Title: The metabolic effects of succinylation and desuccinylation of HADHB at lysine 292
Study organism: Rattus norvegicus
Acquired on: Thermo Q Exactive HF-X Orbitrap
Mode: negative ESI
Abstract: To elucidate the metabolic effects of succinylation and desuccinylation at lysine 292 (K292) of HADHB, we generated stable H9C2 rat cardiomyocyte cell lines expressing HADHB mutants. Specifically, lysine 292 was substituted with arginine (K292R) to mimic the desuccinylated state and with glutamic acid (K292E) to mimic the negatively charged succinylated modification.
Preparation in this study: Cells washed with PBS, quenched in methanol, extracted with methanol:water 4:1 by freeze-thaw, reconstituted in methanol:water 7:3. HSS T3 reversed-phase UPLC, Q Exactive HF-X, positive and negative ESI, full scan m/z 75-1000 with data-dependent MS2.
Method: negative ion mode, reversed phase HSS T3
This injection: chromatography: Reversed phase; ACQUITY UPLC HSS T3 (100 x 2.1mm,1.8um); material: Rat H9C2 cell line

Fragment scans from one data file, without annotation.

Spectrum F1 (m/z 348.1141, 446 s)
80.9640	100
79.9561	74
99.9247	71
118.8992	62
96.9589	47
348.1137	39
136.9078	31
311.1294	23
115.9195	19
116.9269	17
312.1339	14
134.8941	12
304.9083	10
120.8962	9
82.9601	8
81.9521	6
119.9067	6
137.8979	5
143.9468	4
310.1237	4
100.9252	4
117.9341	4

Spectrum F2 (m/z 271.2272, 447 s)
225.2230	100
271.2282	86
226.2242	10
59.0129	4
223.2048	4
253.2173	3

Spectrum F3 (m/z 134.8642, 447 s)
134.8641	100
92.0238	2
99.9248	1
107.0352	1

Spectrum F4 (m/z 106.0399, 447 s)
106.0403	100
65.0134	22
64.0182	11
79.9560	3
80.9640	1

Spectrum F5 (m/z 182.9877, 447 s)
112.9845	100
68.9944	55
119.0496	18
79.9559	5
153.0063	3
123.0084	3
113.9877	2
96.9589	1

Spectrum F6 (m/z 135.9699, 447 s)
135.9705	100
92.0239	20
99.9248	13
80.9640	12
93.0337	11
79.9560	5
105.9595	5
78.9577	4
100.9241	4
65.0134	3
93.0212	2
93.0280	2
118.8924	1
65.9975	1
51.0213	1

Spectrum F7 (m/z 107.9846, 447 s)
79.9560	100
65.0135	85
107.9833	23
80.9640	17
67.0293	14
66.0170	12
65.9975	11

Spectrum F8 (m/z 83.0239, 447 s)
83.0242	100
81.0337	1
66.9581	1
55.0176	1
68.0006	1

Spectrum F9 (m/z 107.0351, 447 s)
79.9561	100
107.0351	93
65.0134	54
80.9640	23

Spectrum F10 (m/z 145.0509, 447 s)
101.0590	100
145.0502	90
83.0486	51
80.9945	38
99.0809	24
139.1432	17
83.0128	17
65.9975	17

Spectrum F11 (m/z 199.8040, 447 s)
162.8372	100
164.8340	89
199.8044	69
163.8390	5
165.8359	1
59.0125	1
135.0440	1
139.9413	1

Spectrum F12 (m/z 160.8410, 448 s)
160.8413	100
117.9269	71
118.9250	24
115.9475	21
100.9251	20
116.9269	17
99.9247	7
101.9229	7
116.9452	7
114.9477	4
87.0075	2
59.0127	2
73.0285	2
87.9533	2
89.0230	2
71.0125	1
61.9870	1
115.9196	1
85.9378	1
141.8678	1

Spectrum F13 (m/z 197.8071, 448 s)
162.8372	100
197.8063	53
160.8413	40
161.8424	2
163.8387	1

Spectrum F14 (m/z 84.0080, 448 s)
84.0080	100
57.9925	5
55.0180	4
50.0643	4

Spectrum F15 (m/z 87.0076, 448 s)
87.0074	100
59.0127	6
72.9918	3
84.0893	2

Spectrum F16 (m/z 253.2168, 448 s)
253.2174	100
96.9590	1
196.0564	1
209.0485	1
80.9642	1
235.0626	1

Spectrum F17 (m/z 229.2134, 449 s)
229.2123	100
228.2059	4
229.2682	1
229.1602	1

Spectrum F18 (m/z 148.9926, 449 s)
84.0082	100
74.9894	60
93.0000	30
121.0278	21

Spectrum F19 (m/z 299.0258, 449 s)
282.9957	100
266.9624	19
283.9950	15
184.0150	14
253.2518	12
183.0116	12
149.0089	10
299.0222	9
185.0058	6
59.0126	4
150.9870	4
255.2325	4
281.2456	4
252.2421	4
267.9617	3
268.9408	3
185.0218	2
57.0334	2
282.9656	2
186.0128	2
198.0307	2
263.2389	2

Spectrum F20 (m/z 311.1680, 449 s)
311.1671	100
183.0119	20
184.0185	4
197.0262	1
198.0336	1
170.0031	1
96.9590	1
98.9550	1

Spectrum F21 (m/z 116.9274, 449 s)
116.9271	100
99.9248	15
100.9252	1
73.0287	1

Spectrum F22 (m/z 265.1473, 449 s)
96.9588	100
265.1465	93

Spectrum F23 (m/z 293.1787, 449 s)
96.9589	100
293.1778	98

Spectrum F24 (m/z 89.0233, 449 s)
89.0230	100
71.0126	3
87.0076	2
76.0027	1

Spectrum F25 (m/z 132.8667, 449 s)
132.8672	100
115.0019	1
71.0125	1

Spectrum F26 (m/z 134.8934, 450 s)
134.8927	100
92.0239	5
99.9248	2

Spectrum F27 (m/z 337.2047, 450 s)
337.2082	100
96.9588	63
79.9560	4
80.9640	3
122.9748	3
82.9600	1
94.9798	1

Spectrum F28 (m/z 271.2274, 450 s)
225.2231	100
271.2284	93
59.0128	20
226.2244	10
223.2050	4
253.2175	3

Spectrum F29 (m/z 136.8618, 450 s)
136.8616	100
93.0338	4
99.9248	2
108.0208	2
80.9640	1
79.9559	1
78.9577	1

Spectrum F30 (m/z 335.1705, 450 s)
80.9640	100
96.9588	50
79.9560	24
95.9329	9
111.9284	6
253.2186	3
255.2318	3
63.9616	3
271.2087	2
82.9600	2
291.1998	1

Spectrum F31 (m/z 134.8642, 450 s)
134.8641	100
92.0238	3
99.9248	2
107.0355	1

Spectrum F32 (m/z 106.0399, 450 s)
106.0403	100
65.0134	21
64.0182	9
79.9560	1
66.0084	1

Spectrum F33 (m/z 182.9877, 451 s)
112.9845	100
68.9945	57
119.0496	13
153.0061	4
79.9559	3
123.0069	3
113.9877	2
96.9588	1

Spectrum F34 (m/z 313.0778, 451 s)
184.0152	100
183.0118	95
91.0209	74
185.0083	46
269.2491	34
74.0235	23
185.0218	13
74.9894	13
198.0301	9
186.0132	8
98.9550	6
78.0408	6
93.0000	6
197.0252	5
79.9561	4
199.0414	4
170.0030	4

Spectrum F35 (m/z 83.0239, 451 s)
83.0242	100
68.0007	5
66.9581	2
65.0782	1
75.9600	1

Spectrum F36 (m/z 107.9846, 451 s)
65.0134	100
79.9560	84
80.9640	23
107.9833	21
81.9521	10
67.0287	9
66.0084	8
65.9975	7
77.9403	6

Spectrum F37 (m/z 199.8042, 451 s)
162.8372	100
164.8341	91
199.8045	70
163.8390	5
59.0126	2
139.9416	2
87.0071	2
84.0082	1
96.9589	1
135.0442	1
97.9306	1
165.8359	1

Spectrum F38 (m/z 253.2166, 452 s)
253.2174	100
235.2062	1
83.0488	1
59.0128	1

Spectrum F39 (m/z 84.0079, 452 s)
84.0082	100
65.0005	7
65.8842	6

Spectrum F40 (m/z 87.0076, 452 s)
87.0074	100
59.0127	5

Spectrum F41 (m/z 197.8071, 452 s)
162.8372	100
197.8063	51
160.8413	39
133.0649	3
161.8427	2
163.8386	1
96.9588	1

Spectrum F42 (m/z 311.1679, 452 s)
311.1675	100
183.0121	19
184.0187	4
197.0262	1
96.9592	1
198.0337	1
98.9544	1
170.0029	1

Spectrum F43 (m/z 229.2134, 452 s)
229.2123	100
228.2060	4
229.1601	1
229.2682	1
229.1713	1

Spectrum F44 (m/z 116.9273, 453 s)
116.9270	100
99.9248	17
100.9252	1
73.0280	1

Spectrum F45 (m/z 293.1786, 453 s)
96.9589	100
293.1778	97

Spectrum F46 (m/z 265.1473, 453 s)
96.9588	100
265.1465	96

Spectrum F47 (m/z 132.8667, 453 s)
132.8672	100
115.0020	1
71.0125	1

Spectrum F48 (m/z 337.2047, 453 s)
337.2084	100
96.9589	64
80.9640	5
79.9561	4
122.9748	3
82.9601	1
74.0236	1
98.9549	1
95.9509	1

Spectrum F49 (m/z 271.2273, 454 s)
225.2232	100
271.2285	97
226.2244	10
223.2050	4
59.0127	3
253.2167	3

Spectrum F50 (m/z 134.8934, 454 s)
134.8927	100
92.0239	8
99.9249	3
107.0354	1

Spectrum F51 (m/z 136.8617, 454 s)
136.8617	100
93.0338	4
108.0205	1
99.9249	1
80.9639	1
78.9577	1
79.9560	1

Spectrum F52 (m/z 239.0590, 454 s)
223.0291	100
224.0266	13
91.0208	13
59.0127	6
149.0087	4
74.9899	4
96.9589	3
170.0029	3
169.9863	2
92.9999	2
179.0555	1

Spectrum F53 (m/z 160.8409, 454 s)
160.8415	100
117.9270	77
118.9251	25
115.9477	24
100.9252	22
116.9270	18
116.9453	8
101.9230	7
99.9249	7
114.9479	4
87.0075	3
73.0287	3
59.0127	3
87.9535	2
89.0231	2
71.0126	2
61.9871	1
133.0500	1
85.9379	1
115.9196	1
99.0438	1

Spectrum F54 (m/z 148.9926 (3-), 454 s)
84.0084	100
74.9894	31
121.0278	28
65.0134	23
326.4196	20
221.5707	18
65.9975	18
87.9738	17
77.0178	17
182.7704	16
87.0074	15
80.7915	15
80.4085	15
58.2197	14

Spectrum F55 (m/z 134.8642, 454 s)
134.8641	100
92.0239	3
99.9248	1
107.0357	1

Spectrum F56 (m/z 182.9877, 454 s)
112.9845	100
68.9945	58
119.0496	13
153.0062	4
79.9558	4
123.0082	3
113.9878	2
96.9591	1

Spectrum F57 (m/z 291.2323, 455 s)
291.2314	100
205.1233	30
59.0128	9
79.9561	8
80.9641	4
223.0974	3
206.1272	2
219.1372	2
180.0789	2
96.9589	1
218.1309	1
172.9537	1
247.1682	1
204.1147	1
232.1460	1
247.2433	1
233.1517	1
207.9658	1

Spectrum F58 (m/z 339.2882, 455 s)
183.0120	100
184.0186	10
170.0029	5
197.0258	4
339.2918	4
198.0337	4
239.0752	2

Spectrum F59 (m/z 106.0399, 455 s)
106.0403	100
65.0134	19
64.0182	10
79.9561	1

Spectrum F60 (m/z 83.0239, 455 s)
83.0242	100
68.0006	2
66.9581	1
